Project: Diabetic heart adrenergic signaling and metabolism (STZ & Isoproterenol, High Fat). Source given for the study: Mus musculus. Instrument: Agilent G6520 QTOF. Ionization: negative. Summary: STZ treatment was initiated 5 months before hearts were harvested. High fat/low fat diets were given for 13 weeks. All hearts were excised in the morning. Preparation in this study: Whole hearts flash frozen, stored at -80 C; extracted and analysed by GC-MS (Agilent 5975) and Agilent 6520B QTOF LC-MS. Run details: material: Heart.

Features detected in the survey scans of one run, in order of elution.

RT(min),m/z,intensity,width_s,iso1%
12.43,416.245,1.3e3,9,-
12.43,531.256,1.1e3,16,-
12.43,402.120,1.1e3,44,-
12.43,530.278,1.0e3,9,-
12.43,391.254,1.0e3,6,-
12.43,543.262,9.5e2,6,-
12.43,328.008,6.7e2,36,-
12.44,262.991,9.4e2,14,-
12.44,174.817,7.2e2,52,40
12.46,504.257,9.8e2,10,-
12.46,116.920,9.7e2,23,-
12.48,317.076,1.3e3,13,-
12.48,419.187,9.9e2,29,-
12.49,304.045,9.3e2,26,-
12.49,699.342,8.2e2,31,-
12.49,465.116,7.7e2,8,-
12.49,347.189,7.4e2,29,-
12.49,450.279,7.2e2,29,-
12.51,519.253,8.9e2,33,-
12.51,275.037,7.9e2,22,-
12.51,291.088,7.3e2,8,-
12.53,458.194,9.7e2,9,-
12.53,431.163,9.5e2,10,-
12.54,475.269,1.0e3,8,-
12.54,336.880,7.4e2,16,-
12.54,198.941,7.4e2,10,-
12.54,547.276,6.9e2,22,-
12.54,520.082,6.9e2,16,-
12.56,268.886,1.0e3,60,-
12.56,233.032,9.9e2,11,-
12.56,272.868,8.2e2,41,-
12.56,516.251,8.2e2,14,-
12.56,333.085,7.7e2,12,-
12.56,318.129,7.4e2,15,-
12.56,499.250,7.4e2,19,-
12.59,431.156,9.9e2,15,-
12.59,490.255,9.8e2,53,-
12.61,248.029,1.1e3,14,-
12.61,504.249,1.1e3,10,-
12.61,275.089,9.8e2,23,-
12.61,671.307,9.3e2,68,-
12.61,521.084,9.3e2,10,-
12.61,417.161,7.2e2,16,-
12.63,209.922,1.1e3,44,-
12.63,290.050,7.3e2,8,-
12.63,401.180,6.9e2,15,-
12.64,445.220,1.2e3,10,-
12.64,543.264,1.0e3,9,-
12.64,176.886,9.6e2,10,-
12.64,156.935,8.8e2,15,-
12.64,367.223,7.7e2,26,-
12.66,372.112,7.3e2,23,-
12.66,261.039,6.8e2,33,-
12.67,177.025,8.7e2,23,-
12.67,361.169,8.2e2,7,-
12.67,291.081,7.3e2,10,-
12.67,223.992,6.8e2,66,-
12.67,402.985,6.8e2,7,-
12.69,219.832,1.2e3,95,-
12.69,661.340,1.0e3,62,-
12.69,391.252,8.3e2,13,-
12.72,663.323,9.5e2,33,-
12.72,406.225,8.7e2,54,-
12.72,697.315,8.3e2,15,-
12.72,546.282,6.8e2,10,-
12.74,516.256,1.0e3,12,-
12.74,262.991,1.0e3,25,-
12.74,448.245,9.8e2,31,-
12.74,401.172,8.9e2,11,-
12.74,336.883,7.4e2,10,-
12.76,531.262,1.1e3,28,-
12.76,304.044,9.9e2,14,-
12.76,637.318,9.5e2,24,-
12.77,176.969,1.1e3,22,-
12.77,471.235,8.9e2,36,-
12.77,460.204,7.9e2,11,-
12.77,256.945,7.5e2,70,-
12.79,504.263,1.1e3,7,-
12.79,636.326,8.6e2,68,-
12.81,198.944,8.8e2,7,-
12.81,543.269,8.0e2,21,-
12.81,319.074,7.6e2,14,-
12.82,268.886,1.2e3,30,-
12.82,446.211,1.1e3,10,-
12.82,341.017,8.7e2,20,-
12.82,275.038,7.8e2,40,-
12.82,367.048,7.4e2,32,-
12.82,321.177,7.1e2,13,-
12.84,304.152,1.2e3,37,-
12.84,415.153,9.5e2,13,-
12.84,671.309,8.2e2,8,-
12.84,288.054,7.5e2,18,-
12.84,450.282,7.4e2,7,-
12.84,500.238,7.1e2,15,-
12.86,233.029,1.2e3,6,-
12.86,674.331,8.4e2,46,-
12.87,391.256,8.6e2,9,-
12.87,421.203,8.2e2,18,-
12.87,290.055,7.3e2,12,-
12.87,176.889,6.7e2,7,-
12.89,527.251,8.9e2,13,-
12.89,419.191,8.4e2,13,-
12.89,477.263,8.1e2,12,-
12.89,675.333,7.7e2,41,-
12.89,278.138,7.5e2,8,-
12.89,274.863,7.2e2,28,-
12.91,288.050,8.2e2,11,-
12.91,418.198,8.2e2,7,-
12.91,347.192,8.1e2,37,-
12.92,331.083,1.3e3,11,-
12.92,530.276,1.0e3,23,-
12.92,619.314,7.2e2,21,-
12.94,459.283,1.3e3,18,-
12.94,618.317,7.7e2,35,-
12.94,336.883,7.4e2,7,-
12.94,403.162,7.1e2,17,-
12.94,938.963,6.8e2,8,-
12.96,582.341,9.3e2,65,-
12.96,233.032,9.2e2,10,-
12.97,414.236,7.8e2,10,-
12.97,636.326,7.1e2,8,-
12.99,521.092,1.1e3,7,-
12.99,283.248,1.1e3,67,-
12.99,807.963,1.0e3,9,-
12.99,358.141,7.4e2,7,-
13.01,255.808,1.2e3,85,-
13.01,291.084,1.0e3,11,-
13.01,389.112,8.1e2,8,-
13.01,195.894,8.0e2,99,-
13.01,544.270,7.6e2,9,-
13.02,473.250,1.3e3,8,-
13.02,516.261,1.0e3,30,-
13.02,476.276,7.4e2,9,-
13.04,275.204,1.1e3,60,-
13.04,248.031,9.3e2,16,-
13.04,532.279,8.0e2,10,-
13.04,261.111,7.5e2,39,-
13.04,304.050,6.9e2,37,-
13.06,530.289,1.0e3,12,-
13.06,500.243,8.3e2,34,-
13.06,520.087,7.3e2,35,-
13.07,697.321,1.0e3,62,-
13.07,193.046,7.6e2,27,-
13.09,404.210,1.1e3,42,-
13.09,591.290,6.9e2,10,-
13.09,402.978,6.7e2,8,-
13.11,491.248,1.3e3,39,-
13.11,617.324,1.1e3,10,-
13.11,198.943,1.1e3,10,-
13.11,278.139,6.8e2,24,-
13.12,444.221,1.3e3,21,-
13.12,490.261,1.2e3,21,-
13.12,530.277,1.1e3,16,-
13.12,275.091,1.1e3,16,-
13.12,374.120,6.8e2,14,-
13.14,448.240,1.1e3,9,-
13.14,527.255,1.1e3,63,-
13.14,402.120,1.0e3,9,-
13.14,304.046,7.9e2,15,-
13.14,465.116,7.0e2,11,-
13.14,444.119,6.7e2,6,-
13.16,699.347,9.2e2,24,-
13.16,346.079,9.1e2,27,-
13.16,499.258,9.0e2,14,-
13.16,464.246,8.1e2,17,-
13.17,341.013,1.3e3,148,-
13.17,531.266,1.2e3,52,-
13.17,233.029,1.0e3,15,-
13.17,619.318,8.5e2,14,-
13.17,346.075,8.3e2,8,-
13.17,361.171,7.7e2,10,-
13.19,268.889,1.0e3,6,-
13.19,519.247,9.8e2,21,-
13.19,156.936,8.5e2,24,-
13.19,365.205,8.2e2,23,-
13.21,663.329,9.8e2,25,-
13.21,347.189,7.4e2,8,-
13.21,423.249,7.3e2,21,-
13.21,511.278,7.2e2,8,-
13.21,328.940,7.1e2,21,-
13.21,134.963,6.8e2,7,-
13.22,661.342,1.0e3,91,56
13.22,270.888,7.3e2,7,-
13.22,177.021,6.8e2,22,-
13.24,671.307,1.1e3,95,-
13.24,521.089,9.4e2,53,-
13.24,331.250,8.2e2,31,-
13.24,514.260,7.1e2,14,-
13.24,163.827,6.7e2,103,-
13.26,661.337,9.9e2,17,58
13.26,679.340,7.5e2,11,-
13.26,547.281,7.1e2,12,-
13.27,475.270,1.2e3,38,-
13.27,477.252,1.1e3,32,-
13.27,699.337,8.4e2,11,-
13.29,504.259,1.1e3,34,-
13.29,421.201,9.2e2,18,-
13.29,418.217,8.2e2,13,-
13.29,261.041,7.1e2,67,-
13.29,334.111,6.8e2,7,-
13.30,285.083,1.2e3,28,-
13.30,211.068,1.1e3,22,-
13.32,275.202,9.4e2,7,-
13.32,174.817,7.6e2,50,-
13.34,446.216,1.1e3,14,-
13.34,519.254,9.9e2,9,-
13.34,619.309,9.8e2,12,-
13.34,272.870,9.8e2,67,-
13.35,432.244,1.2e3,7,-
13.35,389.104,1.2e3,9,-
13.35,248.030,9.8e2,23,-
13.35,404.212,9.5e2,12,-
13.35,270.885,7.8e2,32,-
13.35,520.092,7.3e2,16,-
13.35,544.273,6.9e2,29,-
13.37,195.798,1.3e3,66,-
13.37,504.268,1.2e3,8,-
13.37,415.157,1.0e3,29,-
13.37,288.052,9.8e2,28,-
13.37,402.126,8.8e2,14,-
13.37,729.330,8.8e2,53,-
13.37,465.239,7.8e2,18,-
13.39,486.230,1.3e3,36,-
13.39,471.241,9.6e2,8,-
13.39,193.042,8.3e2,8,-
13.39,211.918,7.5e2,25,-
13.40,635.181,1.2e3,32,-
13.40,360.123,9.3e2,93,-
13.40,450.279,8.6e2,16,-
13.40,403.155,7.4e2,17,-
13.40,546.290,7.2e2,11,-
13.42,408.260,1.2e3,72,-
13.42,291.084,7.9e2,31,-
13.42,235.098,7.3e2,18,-
13.42,217.086,7.2e2,8,-
13.42,257.908,7.2e2,10,-
13.44,419.191,1.2e3,17,-
13.44,431.158,1.1e3,20,-
13.44,259.964,8.7e2,11,-
13.44,1121.975,7.7e2,176,-
13.44,419.253,7.1e2,12,-
13.44,591.304,7.0e2,7,-
13.44,579.307,6.9e2,21,-
13.44,514.252,6.8e2,18,-
13.45,485.240,7.8e2,30,-
13.45,417.158,7.1e2,23,-
13.45,401.173,7.1e2,10,-
13.45,605.314,6.7e2,15,-
13.47,261.113,1.0e3,4,-
13.47,299.804,8.2e2,33,-
13.49,312.890,1.0e3,88,-
13.49,285.081,9.4e2,5,-
13.49,699.340,9.3e2,6,-
13.49,156.935,8.9e2,55,-
13.49,471.235,8.7e2,14,-
13.49,691.952,8.5e2,12,-
13.49,543.264,8.5e2,11,-
13.49,637.182,8.4e2,65,47
13.50,418.210,9.4e2,12,-
13.50,120.027,7.2e2,32,-
13.50,217.090,7.0e2,15,-
13.50,290.051,6.8e2,18,-
13.50,619.320,6.8e2,16,-
13.52,195.020,1.0e3,120,-
13.52,391.252,8.8e2,11,-
13.52,423.255,8.6e2,13,-
13.54,289.892,1.0e3,47,-
13.54,404.208,9.2e2,17,-
13.54,545.267,9.1e2,47,-
13.54,304.046,8.1e2,58,-
13.54,358.136,7.0e2,27,-
13.54,547.270,7.0e2,16,-
13.55,637.320,1.3e3,61,-
13.55,458.196,1.0e3,26,-
13.55,372.114,8.8e2,22,-
13.55,359.089,8.4e2,11,-
13.55,257.911,8.3e2,19,-
13.55,288.054,7.9e2,7,-
13.55,365.202,7.4e2,7,-
13.57,297.806,1.3e3,145,-
13.57,446.220,1.1e3,21,-
13.59,516.255,1.0e3,12,-
13.59,709.321,6.7e2,26,-
13.60,257.804,1.2e3,121,-
13.60,192.057,1.1e3,40,-
13.60,366.868,9.4e2,29,-
13.60,417.163,8.5e2,20,-
13.60,675.337,7.8e2,30,-
13.60,208.058,7.8e2,21,-
13.62,474.230,1.1e3,13,-
13.62,278.137,9.4e2,53,-
13.62,367.050,7.8e2,44,-
13.64,423.249,1.1e3,10,-
13.64,346.075,9.8e2,47,-
13.64,283.251,8.0e2,10,-
13.64,518.269,7.5e2,19,-
13.64,235.906,6.8e2,7,-
13.64,532.277,6.8e2,16,-
13.65,404.214,1.2e3,11,-
13.65,233.030,1.1e3,38,-
13.67,312.888,9.1e2,8,-
13.67,290.889,8.7e2,34,-
13.67,235.910,7.6e2,38,-
13.69,248.959,1.1e3,69,-
13.69,544.278,8.0e2,14,-
13.69,288.050,7.7e2,9,-
13.69,209.053,7.6e2,20,-
13.70,519.252,9.2e2,21,-
13.70,248.033,8.4e2,20,-
13.70,511.276,7.0e2,9,-
13.72,272.869,1.2e3,97,-
13.72,408.258,1.2e3,8,-
13.72,636.328,9.5e2,53,-
13.72,591.302,8.9e2,21,-
13.72,332.102,7.4e2,13,-
13.72,257.915,7.3e2,11,-
13.74,136.881,1.3e3,64,-
13.74,446.214,1.2e3,10,-
13.74,460.212,1.1e3,8,-
13.74,389.104,1.0e3,29,-
13.74,361.169,8.5e2,25,-
13.74,372.112,7.0e2,21,-
13.75,477.258,1.1e3,23,-
13.75,177.024,9.3e2,9,-
13.75,431.164,9.1e2,10,-
13.75,421.199,8.7e2,17,-
13.75,544.270,8.3e2,25,-
13.75,643.333,8.1e2,91,-
13.77,432.244,1.2e3,17,-
13.77,727.329,1.1e3,76,-
13.77,582.334,8.4e2,5,-
13.77,406.228,8.3e2,51,-
13.77,402.124,7.5e2,6,-
13.77,653.332,6.7e2,59,-
13.79,289.052,1.3e3,16,-
13.79,673.336,1.2e3,7,-
13.79,288.054,9.4e2,9,-
13.79,618.314,7.3e2,16,-
13.80,474.240,1.0e3,9,-
13.80,402.984,8.9e2,61,-
13.80,364.220,8.7e2,18,-
13.80,547.281,8.7e2,8,-
13.80,299.804,7.9e2,46,-
13.80,663.332,7.6e2,10,-
13.80,372.116,7.3e2,30,-
13.82,116.953,1.1e3,10,-
13.82,257.910,8.6e2,10,-
13.82,543.268,8.2e2,29,-
13.82,675.333,7.4e2,11,-
13.84,199.792,7.4e2,50,-
13.85,459.284,1.2e3,14,-
13.85,259.969,9.6e2,13,-
13.85,415.159,8.3e2,28,-
13.85,285.077,7.4e2,15,-
13.87,475.276,1.2e3,9,-
13.87,404.209,9.5e2,10,-
13.87,457.264,8.7e2,14,-
13.87,546.286,7.7e2,16,-
13.87,433.157,7.1e2,26,-
13.89,697.318,9.0e2,20,-
13.89,365.207,8.7e2,40,-
13.89,275.038,6.9e2,22,-
13.90,316.046,8.9e2,7,-
13.90,619.317,8.4e2,36,-
13.90,289.894,8.3e2,27,-
13.90,116.921,8.1e2,25,-
13.92,450.283,1.1e3,19,-
13.92,389.109,1.1e3,13,-
13.92,219.832,9.2e2,46,-
13.92,138.930,8.6e2,20,-
13.92,635.188,7.1e2,8,-
13.92,421.204,7.0e2,17,-
13.94,448.249,1.2e3,43,-
13.94,431.159,9.1e2,31,-
13.94,532.277,7.7e2,7,-
13.94,545.267,7.2e2,15,-
13.94,358.137,7.1e2,32,-
13.94,605.314,6.9e2,17,-
13.94,208.056,6.7e2,5,-
13.95,460.210,1.0e3,15,-
13.95,418.221,1.0e3,17,-
13.95,446.227,9.2e2,6,-
13.95,288.049,8.7e2,5,-
13.95,402.986,8.1e2,12,-
13.97,516.263,9.4e2,36,-
13.97,591.297,7.1e2,6,-
13.98,248.959,1.2e3,56,-
13.98,519.258,9.6e2,16,-
13.98,521.092,8.3e2,12,-
13.98,579.299,7.7e2,31,-
14.00,531.265,1.2e3,58,-
14.00,518.263,8.4e2,6,-
14.02,402.116,9.2e2,10,-
14.02,709.325,7.5e2,34,-
14.02,711.306,6.8e2,11,-
14.03,259.966,9.1e2,41,-
14.03,464.258,8.1e2,11,-
14.03,374.127,6.9e2,15,-
14.05,637.327,1.1e3,5,-
14.05,442.113,1.0e3,40,-
